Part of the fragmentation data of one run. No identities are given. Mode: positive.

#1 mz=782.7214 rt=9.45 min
strong (>30%): 88.1131 782.7184
medium (5-30%): 184.0734 551.5018 723.4852 747.6277
weak (<5%): 509.4233 522.4708 523.4722 579.5479 599.4873 599.5103 764.5272 765.6282 780.0721

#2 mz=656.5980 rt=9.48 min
strong (>30%): 369.3527
medium (5-30%): 309.0477 439.3736 591.3795 639.5646 656.5928
weak (<5%): 135.1143 147.1166 161.1321 243.2115 281.0179 337.0775 370.3574 579.3510 621.4124 639.4437

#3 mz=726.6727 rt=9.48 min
strong (>30%): 726.6648
medium (5-30%): 453.3912 467.4106 481.4277 509.4574
weak (<5%): 88.1131 95.0890 183.1723 439.3800 495.4377 523.4716 537.4792 537.5077 667.4929 685.4217 691.6296

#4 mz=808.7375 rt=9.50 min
strong (>30%): 808.7327
medium (5-30%): 88.1131 577.5180
weak (<5%): 88.0779 184.0750 495.4417 521.4656 523.4712 535.4364 549.4849 551.5027 605.5499 625.5196 749.5085 757.5789 773.5894 773.6156 791.6683

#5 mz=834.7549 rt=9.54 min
strong (>30%): 834.7481
medium (5-30%): 88.1133 549.4885 575.5037 603.5347
weak (<5%): 88.0766 184.0737 521.4584 523.4695 535.4432 547.4708 561.4571 577.5167 817.6933

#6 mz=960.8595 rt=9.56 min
strong (>30%): 960.8468
medium (5-30%): 88.1132 649.5155
weak (<5%): 613.4722 623.5058 625.5183 633.5851 639.4882 639.5056 647.4902 647.5154 651.5305 673.5099 796.6416 878.6992 925.7866 943.7407 943.8043

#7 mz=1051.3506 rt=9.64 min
strong (>30%): 88.1116 184.0729 1051.3555
medium (5-30%): 89.1137 185.0753 369.3522 794.6719 795.6549 821.6482 821.6754 823.6701 871.6824 938.5621 1000.8373
weak (<5%): 823.6438

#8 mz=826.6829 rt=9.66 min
strong (>30%): 826.6898
medium (5-30%): 525.3916 527.4079 529.4233 603.5349
weak (<5%): 161.1313 184.0736 573.4911 575.5001 577.5187 808.5770 809.6758 809.7335 821.6650

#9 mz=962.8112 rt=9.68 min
strong (>30%): 962.8064
medium (5-30%): 88.1140 651.5361 945.7572
weak (<5%): 431.3085 432.3239 517.3538 518.3443 573.4840 601.5230 603.5303 649.5164 653.5443 927.7908 944.8219

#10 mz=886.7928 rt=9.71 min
strong (>30%): 575.5017 869.7223
medium (5-30%): 577.5182 613.4807
weak (<5%): 313.2736 573.4854 589.4825 603.5349 851.7104

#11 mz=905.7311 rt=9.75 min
strong (>30%): 905.7425
medium (5-30%): 648.5139 847.6735
weak (<5%): 102.1301 299.2531 559.4741 560.4619 560.4846 585.4901 610.5040 624.5004 649.4700 771.6449 804.7687 823.6646 845.5813 887.8024 888.7578

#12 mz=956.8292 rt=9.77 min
strong (>30%): 874.6938
medium (5-30%): 88.1132 798.6685 898.6998
weak (<5%): 635.5093 772.6435 873.7034 921.7650

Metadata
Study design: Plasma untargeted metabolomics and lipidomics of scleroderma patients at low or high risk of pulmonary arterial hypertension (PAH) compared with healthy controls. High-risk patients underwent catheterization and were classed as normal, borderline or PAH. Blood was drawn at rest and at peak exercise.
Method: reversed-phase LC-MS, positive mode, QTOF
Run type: pooled QC
Dataset: Metabolomics Workbench ST000763 - GNPS - Untargeted metabolomics and lipidomics of scleroderma PAH discovery cohort
Repository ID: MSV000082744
